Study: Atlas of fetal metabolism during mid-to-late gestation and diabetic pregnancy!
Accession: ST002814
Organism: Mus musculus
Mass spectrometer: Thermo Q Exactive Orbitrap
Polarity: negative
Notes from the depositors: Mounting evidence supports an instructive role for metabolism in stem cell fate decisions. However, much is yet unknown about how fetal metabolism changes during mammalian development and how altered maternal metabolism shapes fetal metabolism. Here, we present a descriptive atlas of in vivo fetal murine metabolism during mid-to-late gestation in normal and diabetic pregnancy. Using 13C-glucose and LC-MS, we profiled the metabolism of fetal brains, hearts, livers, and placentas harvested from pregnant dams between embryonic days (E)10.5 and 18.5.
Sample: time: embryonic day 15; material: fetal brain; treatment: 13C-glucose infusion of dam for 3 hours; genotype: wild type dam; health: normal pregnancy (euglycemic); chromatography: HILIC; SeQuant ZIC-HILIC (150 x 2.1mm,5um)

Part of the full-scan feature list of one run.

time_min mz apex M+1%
16.51 485.838 3.9e4 -
16.51 558.816 3.6e4 -
16.51 644.784 3.6e4 -
16.51 749.759 3.2e4 -
16.51 122.961 3.1e4 -
16.51 758.750 3.1e4 -
16.51 686.274 2.9e4 -
16.51 359.891 2.6e4 -
16.51 682.766 2.4e4 -
16.57 579.809 2.0e5 -
16.57 685.772 1.7e5 -
16.57 277.924 1.1e5 -
16.57 738.755 9.9e4 -
16.57 378.885 9.1e4 -
16.57 100.980 7.9e4 -
16.57 526.826 7.5e4 -
16.57 182.955 7.3e4 -
16.57 746.745 6.5e4 -
16.57 662.772 6.5e4 -
16.57 683.438 6.3e4 -
16.57 844.720 5.8e4 -
16.57 760.749 5.7e4 -
16.57 877.704 5.3e4 -
16.57 799.724 4.5e4 -
16.57 768.735 4.1e4 -
16.57 643.795 3.9e4 -
16.57 732.090 3.9e4 -
16.57 590.815 3.4e4 -
16.57 666.278 3.2e4 -
16.57 253.926 2.6e4 -
16.57 295.405 2.4e4 -
16.57 228.969 2.0e4 -
16.63 100.973 2.0e5 -
16.63 101.988 1.4e5 -
16.63 673.764 1.2e5 -
16.63 620.782 1.2e5 -
16.63 102.988 1.1e5 -
16.63 567.800 9.9e4 -
16.63 726.746 8.9e4 -
16.63 693.759 8.3e4 52
16.63 640.778 7.7e4 -
16.63 587.795 7.4e4 -
16.63 268.924 7.4e4 -
16.63 100.994 6.8e4 -
16.63 160.963 5.4e4 -
16.63 609.788 4.7e4 -
16.63 356.903 4.5e4 -
16.63 715.753 4.2e4 -
16.63 178.974 4.0e4 -
16.63 84.989 3.2e4 -
16.63 440.885 3.2e4 -
16.63 651.779 2.6e4 -
16.63 293.919 2.3e4 -
16.63 513.821 1.9e4 -
16.68 628.769 2.1e5 -
16.68 522.805 1.8e5 -
16.68 100.957 1.8e5 -
16.68 840.698 1.8e5 -
16.68 96.987 1.7e5 -
16.68 734.734 1.2e5 -
16.68 200.956 1.2e5 -
16.68 100.000 1.1e5 -
16.68 100.996 1.1e5 -
16.68 562.797 1.1e5 -
16.68 946.661 1.1e5 -
16.68 100.988 1.0e5 -
16.68 134.984 1.0e5 -
16.68 182.896 9.2e4 -
16.68 182.988 9.2e4 -
16.68 124.000 6.8e4 -
16.68 461.836 6.0e4 -
16.68 147.962 5.9e4 -
16.68 237.932 4.8e4 -
16.68 143.031 4.5e4 -
16.68 246.942 4.4e4 -
16.68 187.954 4.3e4 -
16.68 100.998 4.1e4 -
16.68 165.972 3.9e4 -
16.68 100.989 3.5e4 -
16.68 115.000 2.9e4 -
16.68 142.981 2.6e4 -
16.68 164.977 2.6e4 -
16.68 228.893 2.5e4 -
16.68 249.149 1.7e4 -
16.68 103.014 1.5e4 -
16.74 456.833 2.2e5 -
16.74 101.011 1.7e5 -
16.74 363.859 1.5e5 -
16.74 123.002 9.1e4 -
16.74 122.981 8.9e4 -
16.74 500.824 7.6e4 -
16.74 312.875 6.1e4 -
16.74 328.887 5.8e4 -
16.74 100.970 4.7e4 -
16.74 122.931 4.6e4 -
16.74 189.006 3.9e4 -
16.74 185.027 3.2e4 -
16.74 81.990 3.0e4 -
16.74 167.013 2.9e4 -
16.74 145.020 2.8e4 -
